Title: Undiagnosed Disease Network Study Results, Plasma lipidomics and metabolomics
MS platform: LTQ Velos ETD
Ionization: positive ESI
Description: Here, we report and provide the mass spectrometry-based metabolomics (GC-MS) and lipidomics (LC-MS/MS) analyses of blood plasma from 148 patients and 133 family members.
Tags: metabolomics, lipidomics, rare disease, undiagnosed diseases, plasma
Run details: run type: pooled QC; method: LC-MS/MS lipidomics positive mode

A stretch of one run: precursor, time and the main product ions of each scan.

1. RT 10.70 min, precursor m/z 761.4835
strong (above 25% of base peak): m/z 219.145
weak (below 25%): m/z 744.446 688.290 743.727 632.279 203.094 576.212

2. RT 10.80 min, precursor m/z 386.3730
strong (above 25% of base peak): m/z 368.345 327.176
weak (below 25%): m/z 369.281 326.222 328.766 328.064 312.302 341.045 351.127 195.973 284.200 345.189 295.133 331.363 377.715 319.273 343.130 330.231 242.265 223.225 269.153 152.196

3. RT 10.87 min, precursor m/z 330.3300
strong (above 25% of base peak): m/z 312.354 313.325
weak (below 25%): m/z 311.381

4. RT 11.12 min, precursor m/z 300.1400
strong (above 25% of base peak): m/z 282.256 283.323 240.085
weak (below 25%): m/z 186.100 120.083 245.178 200.017 242.236 168.160 199.173 259.019

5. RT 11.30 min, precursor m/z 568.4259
strong (above 25% of base peak): m/z 476.357 338.279
weak (below 25%): m/z 550.431 551.413 430.335 429.330

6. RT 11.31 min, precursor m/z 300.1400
strong (above 25% of base peak): m/z 283.164 282.260 240.099 245.049
weak (below 25%): m/z 153.001 242.126 258.101 259.090 211.160 243.256 215.011

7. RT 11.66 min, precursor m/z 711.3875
strong (above 25% of base peak): m/z 653.337 447.169
weak (below 25%): m/z 353.187 391.104 383.201 626.426 323.180 117.010 128.954 417.155 93.867 240.947 635.368 137.086

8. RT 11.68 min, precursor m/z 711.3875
strong (above 25% of base peak): m/z 653.332
weak (below 25%): m/z 626.499

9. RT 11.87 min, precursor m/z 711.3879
strong (above 25% of base peak): m/z 454.291 626.422 133.086 653.333
weak (below 25%): m/z 455.298 597.270 128.953 626.308 625.412 457.235 571.516 144.168 507.011 431.949 136.883 173.148 516.653 115.950 643.174

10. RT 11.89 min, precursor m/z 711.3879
strong (above 25% of base peak): m/z 653.296
weak (below 25%): m/z 702.961 693.523 626.445 628.885 651.275 459.296 694.362 454.202 692.671 695.436 650.669 385.296 675.419 457.399 625.564 455.241 590.964 458.185 623.440 703.622

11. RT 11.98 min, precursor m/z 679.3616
strong (above 25% of base peak): m/z 662.510 661.426
weak (below 25%): m/z 660.706 605.321 619.227 652.657 643.208 635.221 521.558 641.466 594.193

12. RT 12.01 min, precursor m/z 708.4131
strong (above 25% of base peak): m/z 622.358 621.443
weak (below 25%): m/z 690.661 704.125 626.410 650.900 695.458 691.560 588.672

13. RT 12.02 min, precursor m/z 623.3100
strong (above 25% of base peak): m/z 623.316 434.157 433.154
weak (below 25%): m/z 435.159 147.117 244.997 378.094 377.091 148.120 295.109 321.029 296.112 566.250

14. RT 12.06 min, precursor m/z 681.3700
strong (above 25% of base peak): m/z 622.291 639.271 621.238 500.421
weak (below 25%): m/z 663.629 672.992 371.281 626.253 518.490 377.881 262.317 471.942 519.387 625.280 475.403 623.023 596.147 385.382

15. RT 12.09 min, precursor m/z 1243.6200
strong (above 25% of base peak): m/z 622.351 621.355 623.433

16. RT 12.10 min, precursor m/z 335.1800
strong (above 25% of base peak): m/z 279.111 243.145 271.157
weak (below 25%): m/z 223.094 277.140 281.138 215.067 213.205 205.068

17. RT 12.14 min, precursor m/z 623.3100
strong (above 25% of base peak): m/z 623.316 434.156 433.154
weak (below 25%): m/z 435.159 147.117 244.997 377.091 378.094 148.120 295.109 321.028 566.249 189.163

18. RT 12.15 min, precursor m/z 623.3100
strong (above 25% of base peak): m/z 567.313 434.182 566.325 433.186 510.223 511.243
weak (below 25%): m/z 435.174 336.210 272.244 271.220 509.236 565.314 335.181 378.187 280.125 279.199 242.198 352.192 337.307 454.141 377.061 215.158

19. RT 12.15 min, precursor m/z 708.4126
strong (above 25% of base peak): m/z 622.352 621.452
weak (below 25%): m/z 643.380 626.469 648.134 656.013 650.971 588.354 321.393 690.622 703.192 562.892 691.567

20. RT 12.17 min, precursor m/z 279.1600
strong (above 25% of base peak): m/z 149.023 223.052
weak (below 25%): m/z 215.143 205.043

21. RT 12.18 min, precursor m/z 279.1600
strong (above 25% of base peak): m/z 204.995
weak (below 25%): m/z 148.983 223.041 215.125 167.041

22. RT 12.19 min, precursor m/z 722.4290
strong (above 25% of base peak): m/z 705.538
weak (below 25%): m/z 704.623 639.875 662.725 640.760 661.439

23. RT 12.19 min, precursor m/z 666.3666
strong (above 25% of base peak): m/z 621.309 509.185
weak (below 25%): m/z 565.248 335.177 279.114 453.122 271.206 433.154

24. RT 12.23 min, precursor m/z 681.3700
strong (above 25% of base peak): m/z 622.482 673.112 500.525 663.324 621.302 262.235 664.304
weak (below 25%): m/z 637.036 596.424 599.277 623.528 502.406 672.393 650.932 605.570 645.598 355.927 518.591 639.556 400.041 638.932 263.281

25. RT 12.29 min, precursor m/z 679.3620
strong (above 25% of base peak): m/z 662.467
weak (below 25%): m/z 661.496 597.778 621.163 619.408 461.458 660.800 606.319 521.419 618.387 623.429 649.176

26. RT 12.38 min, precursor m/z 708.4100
strong (above 25% of base peak): m/z 691.534 648.336 623.404 626.401 622.761 627.200
weak (below 25%): m/z 649.222 650.370 690.534 689.650 647.532 664.331 625.360 605.390 621.405 651.261 677.955 673.475 624.150 663.328 533.977 579.446

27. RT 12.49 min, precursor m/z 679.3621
strong (above 25% of base peak): m/z 662.480 661.435 621.287
weak (below 25%): m/z 669.275 619.363 620.498 594.258 309.279 597.122 643.219 618.402

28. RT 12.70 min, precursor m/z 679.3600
strong (above 25% of base peak): m/z 662.554 661.461
weak (below 25%): m/z 621.350 619.547 596.986 639.091 594.021 335.178 670.869 618.573 309.340

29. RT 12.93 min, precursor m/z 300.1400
strong (above 25% of base peak): m/z 283.242 282.311
weak (below 25%): m/z 286.356 242.103 200.107 108.100 111.055 211.180 123.028 215.098 226.887 256.945 214.212 197.044 264.116 208.163

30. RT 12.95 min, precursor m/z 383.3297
strong (above 25% of base peak): m/z 365.313
weak (below 25%): m/z 366.329 323.273 271.259 157.142 325.228 247.283 301.223 253.205 163.152 257.191 107.091 322.375 309.227 229.189 109.066 303.277 281.280 191.224 285.250 147.065 185.166

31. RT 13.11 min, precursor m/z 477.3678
strong (above 25% of base peak): m/z 128.953 164.920 357.146 167.993 310.247 133.086 277.219
weak (below 25%): m/z 169.986 443.847 309.244 310.903 176.112 312.759 294.702 196.186

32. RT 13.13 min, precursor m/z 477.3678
strong (above 25% of base peak): m/z 460.288 459.504
weak (below 25%): m/z 417.341 419.476 458.679 418.370 393.073 445.212 433.466 416.692 441.225 325.350 337.884 167.981 301.335 395.038 247.219 468.692 403.123 309.066 396.032 361.084

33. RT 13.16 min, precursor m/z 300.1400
strong (above 25% of base peak): m/z 283.171 240.170 282.124
weak (below 25%): m/z 238.258 264.239 189.178 212.010 258.186 141.935 270.009 108.076 173.097 167.958 226.198

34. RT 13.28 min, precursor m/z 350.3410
strong (above 25% of base peak): m/z 350.341
weak (below 25%): m/z 171.123 218.118 86.077 143.098 332.277 168.141 154.188 247.237

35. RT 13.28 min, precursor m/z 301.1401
strong (above 25% of base peak): m/z 301.144
weak (below 25%): m/z 245.077

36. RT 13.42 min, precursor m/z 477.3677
strong (above 25% of base peak): m/z 167.993 128.953 357.145 164.920 133.085
weak (below 25%): m/z 205.210 107.087 370.729 129.940 446.311 177.114 251.210 99.082

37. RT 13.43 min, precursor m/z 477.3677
strong (above 25% of base peak): m/z 460.255 459.304
weak (below 25%): m/z 416.937 419.122 441.317 357.141 417.988 301.300 337.148 434.910 167.998 446.310 445.304 361.167 377.318

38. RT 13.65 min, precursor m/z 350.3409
strong (above 25% of base peak): m/z 171.095 218.133
weak (below 25%): m/z 143.136 247.260 168.171 332.366 210.198 112.145 144.181 182.219 154.140

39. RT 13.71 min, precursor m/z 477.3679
strong (above 25% of base peak): m/z 460.241 459.253
weak (below 25%): m/z 419.261 445.349 460.988 392.934 416.721 326.260 168.030 357.344 310.339 441.412 395.064 469.653 403.264 302.358 417.742

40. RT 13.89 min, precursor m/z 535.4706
strong (above 25% of base peak): m/z 535.475 209.154
weak (below 25%): m/z 253.165 526.783 191.222 517.265 135.087 123.036 265.183 461.537 121.081 475.191 527.446 409.088 149.157 235.269 137.131 479.515 519.219 151.152 165.090 477.182

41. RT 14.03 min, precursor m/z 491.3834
strong (above 25% of base peak): m/z 473.455 164.920 128.953 472.450 371.163 252.267 252.232
weak (below 25%): m/z 262.254 133.086 109.100 372.178 238.115 144.179 177.111 307.208 302.692 120.900

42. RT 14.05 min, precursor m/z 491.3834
strong (above 25% of base peak): m/z 473.466 483.179 491.386 472.463
weak (below 25%): m/z 431.202 408.934 371.156 405.948 474.393 433.104 306.803 455.196 252.205 407.032 409.892 358.127 305.948 461.079 402.982 379.135 417.331 193.054

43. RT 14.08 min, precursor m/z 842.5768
strong (above 25% of base peak): m/z 782.311 760.633 824.974 530.904 783.602 500.152 582.711 522.384 757.441
weak (below 25%): m/z 804.634 699.133 659.627 670.554 385.305 624.301 763.392 675.224 786.464 632.155 745.469 668.554 727.590

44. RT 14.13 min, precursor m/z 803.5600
strong (above 25% of base peak): m/z 219.169 220.115 786.345
weak (below 25%): m/z 221.166 730.429 784.883 203.195 729.500 204.156

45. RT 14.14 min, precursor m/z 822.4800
strong (above 25% of base peak): m/z 604.267 766.429
weak (below 25%): m/z 763.505 762.622 804.560 386.073 548.284 805.573 809.819 518.258

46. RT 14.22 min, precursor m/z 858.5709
strong (above 25% of base peak): m/z 640.404 840.617 822.512 798.402 422.147 778.636 776.321
weak (below 25%): m/z 773.012 604.378 841.692 800.277 799.416 639.601 777.154 598.549 814.747 738.438 846.412 622.474 732.335 440.153 739.905

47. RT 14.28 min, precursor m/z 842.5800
strong (above 25% of base peak): m/z 824.775 766.983 756.390 502.903 800.301 807.787 806.513 713.218 597.591 759.703 783.172
weak (below 25%): m/z 724.705 475.494 782.399 757.172 540.259 561.288 786.517 753.438 688.297 784.802 657.683

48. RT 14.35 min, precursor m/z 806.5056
strong (above 25% of base peak): m/z 588.321 806.513 370.125
weak (below 25%): m/z 589.418 241.153 724.446 282.953 371.119

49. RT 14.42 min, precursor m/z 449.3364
strong (above 25% of base peak): m/z 431.304 449.342 291.226 141.107 432.197 290.235 389.161
weak (below 25%): m/z 309.300 308.316 390.063 440.284 364.991 433.166 391.164 307.218 142.137 393.253 413.289 367.040 404.169 363.767 403.182

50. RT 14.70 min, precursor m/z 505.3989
strong (above 25% of base peak): m/z 350.378 351.381 128.953 164.920
weak (below 25%): m/z 133.086 371.161 385.180 115.094 182.060 329.242 174.128 145.172 119.973 114.908 197.982

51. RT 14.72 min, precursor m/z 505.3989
strong (above 25% of base peak): m/z 496.804 487.288 497.429
weak (below 25%): m/z 488.275 445.218 446.861 351.413 423.074 329.335 421.052 499.404 393.011 469.457 388.898 385.169 417.303

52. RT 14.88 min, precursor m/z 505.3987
strong (above 25% of base peak): m/z 497.048
weak (below 25%): m/z 487.478 488.409 445.072 447.173 499.056 422.968 459.483 413.292 384.394 460.923 469.327 420.901 496.230 363.279 283.129 423.963 407.163 443.277 493.494 463.082 446.185

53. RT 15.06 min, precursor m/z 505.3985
strong (above 25% of base peak): m/z 497.044
weak (below 25%): m/z 488.417 496.296 447.152 487.377 329.170 469.296 448.978 339.264 433.862 415.375 432.341 445.376 404.922 479.028 349.221

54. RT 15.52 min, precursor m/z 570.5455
strong (above 25% of base peak): m/z 272.312 225.156 553.453
weak (below 25%): m/z 371.209 254.216 328.324 496.551 552.599 135.073 271.301 149.159 207.185 121.086 137.130

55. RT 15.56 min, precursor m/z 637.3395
strong (above 25% of base peak): m/z 431.135 375.108
weak (below 25%): m/z 367.194 581.245 353.217 311.136 385.226

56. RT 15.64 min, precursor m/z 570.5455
strong (above 25% of base peak): m/z 272.288 225.199
weak (below 25%): m/z 254.278 328.367 514.410 496.575 135.072 271.267 149.183 123.099 137.130 207.259 553.495

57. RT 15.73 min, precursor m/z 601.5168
strong (above 25% of base peak): m/z 601.513 319.223 265.208 263.216
weak (below 25%): m/z 527.464 321.363 345.212 247.200 163.114 149.073 245.177 135.055 175.138 545.599 177.105 147.062 583.270 592.955 161.108 301.225 189.124 339.311

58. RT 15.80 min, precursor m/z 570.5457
strong (above 25% of base peak): m/z 570.550 272.283
weak (below 25%): m/z 225.174 254.276 328.304 514.359 496.539 135.073 553.472 149.157 123.127 137.081 207.262

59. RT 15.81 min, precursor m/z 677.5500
strong (above 25% of base peak): m/z 184.073 185.077
weak (below 25%): m/z 186.077

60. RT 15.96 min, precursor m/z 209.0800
strong (above 25% of base peak): m/z 148.989 191.008 166.999

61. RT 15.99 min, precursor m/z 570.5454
strong (above 25% of base peak): m/z 570.543 272.276
weak (below 25%): m/z 225.166 254.290 328.274 496.514 135.108 149.132 137.162 207.193 123.146

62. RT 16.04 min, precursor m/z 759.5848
strong (above 25% of base peak): m/z 280.960 504.224 741.901 742.720 282.109 184.088 503.178 700.568 635.582 505.192 430.182 701.566 570.580 741.179 429.205 699.656
weak (below 25%): m/z 342.068 283.202 731.696 569.566 431.398 185.084

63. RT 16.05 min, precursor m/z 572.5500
strong (above 25% of base peak): m/z 572.542 273.304 272.334
weak (below 25%): m/z 225.251 226.260 497.563 255.316 329.358 135.174 328.336 136.182 274.300 121.159 151.194 515.560 207.252 150.196
